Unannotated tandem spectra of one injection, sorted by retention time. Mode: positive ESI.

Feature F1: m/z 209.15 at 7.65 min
111.1521:4 113.1369:4 121.1319:6 125.1294:4 126.1065:15 133.0833:2 135.1188:8 137.1796:5 139.0901:12 149.0591:30 151.1402:12 153.0632:34 165.1337:14 167.1975:25 177.2028:2 181.2340:16 191.1478:100 192.1706:2

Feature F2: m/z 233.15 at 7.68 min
111.1139:7 119.0406:3 121.1283:3 123.1401:5 135.0374:41 137.1391:3 149.0779:37 151.1429:3 161.1128:6 163.0871:54 173.0902:7 175.1394:11 177.1154:32 187.1259:18 189.2270:9 191.1484:19 205.1203:50 215.1298:100

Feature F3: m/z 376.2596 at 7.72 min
209.2506:14 219.0250:3 292.2827:11 293.2311:100 294.2701:6 302.3152:47 303.2414:6 358.3884:54 359.4283:8

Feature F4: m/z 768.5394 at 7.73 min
374.3270:7 375.1422:8 376.1666:47 377.2713:27 392.4235:18 393.2636:77 394.3596:100 451.2780:8 468.4600:8 482.9357:7 541.4266:7 661.4940:8 669.8162:14 716.3931:9 733.3842:8 750.4296:7 751.9595:39 752.5955:64

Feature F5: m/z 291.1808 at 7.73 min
123.1436:4 149.1696:11 169.1087:9 173.2218:4 177.2233:3 179.0227:30 209.2204:8 217.1357:3 221.1570:13 231.1381:5 233.1891:6 235.0969:100 245.2566:5 249.2332:5 255.2913:3 263.1980:3 273.2435:50 274.2047:3

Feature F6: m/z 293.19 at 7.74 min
109.1043:7 123.1292:10 127.1407:5 147.1590:5 149.1587:10 155.1652:4 209.1266:56 210.1752:12 217.2111:6 219.2095:8 233.1731:8 235.1736:14 237.1769:18 247.2961:10 251.2783:7 257.1906:23 274.2374:4 275.2342:100

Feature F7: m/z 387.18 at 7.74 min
101.0598:2 105.0700:100 119.0494:2 175.0160:17 231.0787:10 275.0687:11 331.1316:97

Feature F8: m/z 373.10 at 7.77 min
237.2259:13 238.2524:10 255.1840:13 299.2137:12 303.2456:12 310.3196:10 312.2970:10 313.3083:40 315.2956:9 317.1998:73 327.2809:19 328.3038:9 337.3849:16 345.2600:9 354.3389:20 355.2763:100 356.2628:35 359.3479:9

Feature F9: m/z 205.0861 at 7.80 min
107.1161:3 121.1361:8 135.1411:24 147.1188:8 149.0595:100 161.1732:9 163.1442:26 177.1780:43 187.2054:39

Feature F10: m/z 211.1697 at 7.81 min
95.0855:9 97.1012:5 109.0649:3 109.1013:16 111.1168:2 113.0597:2 123.0806:10 123.1170:7 127.0756:12 137.0964:4 141.0913:8 151.1122:3 151.1486:1 155.1071:3 165.1642:18 193.1227:1 193.1590:3 211.1697:100

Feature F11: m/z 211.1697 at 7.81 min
69.0968:6 83.1172:11 85.1160:4 95.1089:8 97.1191:12 109.1110:27 111.1073:7 123.0861:19 127.0892:19 137.1605:11 141.0906:19 151.1105:7 153.1601:3 155.0801:13 165.1661:100 169.1205:5 175.1627:6 193.1937:40

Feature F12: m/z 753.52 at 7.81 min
133.0862:11 134.9431:2 155.1117:2 168.1384:5 177.1110:3 277.2185:3 279.2242:3 354.9996:2 376.2600:53 377.2634:100 378.2663:51 431.0868:2 604.2194:2 753.5141:17

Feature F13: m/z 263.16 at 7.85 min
113.0975:4 123.1000:5 135.1411:3 141.1025:35 149.0782:13 163.1482:4 179.1014:4 189.1544:5 191.2231:4 193.1254:3 203.1295:5 205.1871:6 207.0783:7 217.1603:18 219.2313:3 221.1179:7 235.1857:3 245.1766:100

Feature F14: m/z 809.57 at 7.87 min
376.4012:13 398.3336:16 409.2086:14 416.3594:26 423.2966:19 434.2145:100 624.6309:14 649.5986:13 679.3380:17 749.7908:16 751.7551:17 774.8348:26 779.5256:17 780.2356:36 791.5735:60 792.6796:54 793.7384:24 800.7932:20

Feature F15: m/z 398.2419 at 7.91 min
195.1407:3 255.1761:4 326.1110:5 335.2581:6 337.2150:4 338.2871:6 340.2084:4 345.1365:3 351.3303:6 352.3195:9 353.2615:6 356.2771:3 362.3839:5 363.2559:15 366.3438:3 370.9825:3 380.2704:100 381.2859:45

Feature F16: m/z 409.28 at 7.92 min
123.1126:9 140.1203:5 210.2570:7 237.2034:10 255.2004:6 293.2029:6 297.2411:8 309.2519:8 335.2317:11 337.3103:10 349.2951:11 351.3570:17 363.3758:8 373.2145:18 391.2894:100 392.2847:41 394.4400:14 409.2772:11

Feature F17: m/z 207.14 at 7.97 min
57.0337:12 95.1273:8 109.1066:18 119.1276:10 121.1435:9 123.1632:29 135.0959:12 137.1063:22 147.1741:3 149.0878:46 149.9561:3 151.1682:33 163.1755:7 165.2065:21 179.1856:20 189.1698:100

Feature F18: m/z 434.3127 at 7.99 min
191.1838:2 199.2387:2 301.2804:6 358.2608:3 374.2444:6 376.3607:100 383.4425:4 385.1662:8 389.2260:3 398.4601:6 399.2189:2 416.1923:22 417.4013:30 426.2050:6

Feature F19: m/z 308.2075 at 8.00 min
140.1408:3 149.1954:3 173.1363:3 207.0931:100 224.1545:44 225.1880:10 235.1814:4 250.2882:5 252.1726:3 261.0668:3 262.1600:8 264.3008:3 272.2599:4 273.3213:6 280.3044:7 290.2060:54 291.2013:60 299.1446:2

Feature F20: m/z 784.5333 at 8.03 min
199.1619:14 303.2953:10 393.3645:11 408.3795:30 409.2720:56 483.4088:18 628.6140:7 703.5701:9 725.5905:9 746.6869:8 749.4631:30 751.0806:9 753.0273:13 753.7834:14 754.9984:75 762.4626:8 766.8438:49 767.5844:100

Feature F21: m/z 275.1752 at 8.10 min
149.1523:6 153.0620:13 175.1714:2 187.2052:2 191.1853:2 201.2203:4 215.2703:6 217.2198:7 219.1248:100 229.1866:8 233.2507:8 247.1995:6 257.1891:37 258.2455:4 275.1723:22

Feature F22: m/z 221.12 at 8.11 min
99.0661:3 123.1078:3 135.1267:3 137.0961:3 149.1194:7 150.9683:8 161.1675:4 163.1581:11 165.0598:100 175.2230:4 177.1371:3 179.1205:12 193.1548:17 203.1579:53

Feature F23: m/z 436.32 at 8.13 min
121.0262:4 157.1992:4 282.3373:4 334.0925:6 349.2204:4 362.2448:5 363.2796:4 376.3304:30 377.2513:100 378.2088:17 387.1874:10 391.3479:5 400.3416:4 401.2578:8 404.4068:5 418.2146:45 419.2246:34 427.8300:5

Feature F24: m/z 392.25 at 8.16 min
207.1133:5 224.1396:2 308.1974:100 374.2445:41 392.2548:23

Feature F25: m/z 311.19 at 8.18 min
123.1142:8 137.1283:5 138.1127:7 151.1876:4 175.1284:4 193.1477:9 195.1311:100 209.1738:5 237.1190:23 251.2204:5 253.2029:6 255.1861:15 265.1836:12 269.2859:4 275.2065:13 283.1868:5 293.2128:95 294.3363:5

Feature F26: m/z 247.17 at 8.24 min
125.0963:3 135.0809:3 149.0600:5 149.0965:3 163.0759:2 163.1121:4 173.0965:3 175.1122:2 177.0915:18 187.1121:2 189.1280:3 191.1072:23 201.1280:11 203.1436:3 219.1386:5 229.1230:2 229.1593:12 247.1697:100

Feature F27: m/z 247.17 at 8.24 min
107.0816:2 125.0666:9 135.0474:7 149.0859:13 163.1447:5 165.1615:2 173.1440:3 175.1709:8 177.1049:46 187.1273:5 189.1261:14 191.1145:90 201.0976:20 203.1943:10 205.2276:5 219.1152:19 229.1834:100

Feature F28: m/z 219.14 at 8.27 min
109.1308:7 119.0920:4 121.1434:8 123.0774:10 135.0842:28 145.0836:14 147.1121:5 149.0726:41 159.0935:7 161.1859:15 163.1205:37 173.1517:9 175.1958:11 177.0883:26 191.1560:28 192.1057:19 201.1396:100 209.9836:7

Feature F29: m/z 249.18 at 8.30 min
123.1568:3 127.0741:51 135.1202:12 149.0797:17 151.0733:4 161.1427:6 165.1508:4 167.2171:3 173.1475:8 175.2221:14 176.1980:3 179.1362:13 191.1581:9 193.1350:14 203.1870:10 207.2061:5 217.2012:3 231.1743:100

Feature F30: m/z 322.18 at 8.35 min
149.1609:8 196.1731:12 220.2347:16 236.2236:9 238.2418:19 248.2091:11 251.2461:22 252.1827:10 262.2545:9 264.3202:15 266.2166:32 277.2612:9 286.2034:12 287.2188:8 294.3173:8 303.3622:34 304.2673:100 305.2310:92

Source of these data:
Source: Homo sapiens
Instrument: LTQ Orbitrap Velos
Study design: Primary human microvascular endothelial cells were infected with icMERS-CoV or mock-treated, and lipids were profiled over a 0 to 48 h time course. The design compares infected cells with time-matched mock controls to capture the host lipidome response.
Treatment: mock infection
Method: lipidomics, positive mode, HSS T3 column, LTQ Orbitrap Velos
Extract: MPLEx chloroform phase (lipids)
Time: 36 h
Material: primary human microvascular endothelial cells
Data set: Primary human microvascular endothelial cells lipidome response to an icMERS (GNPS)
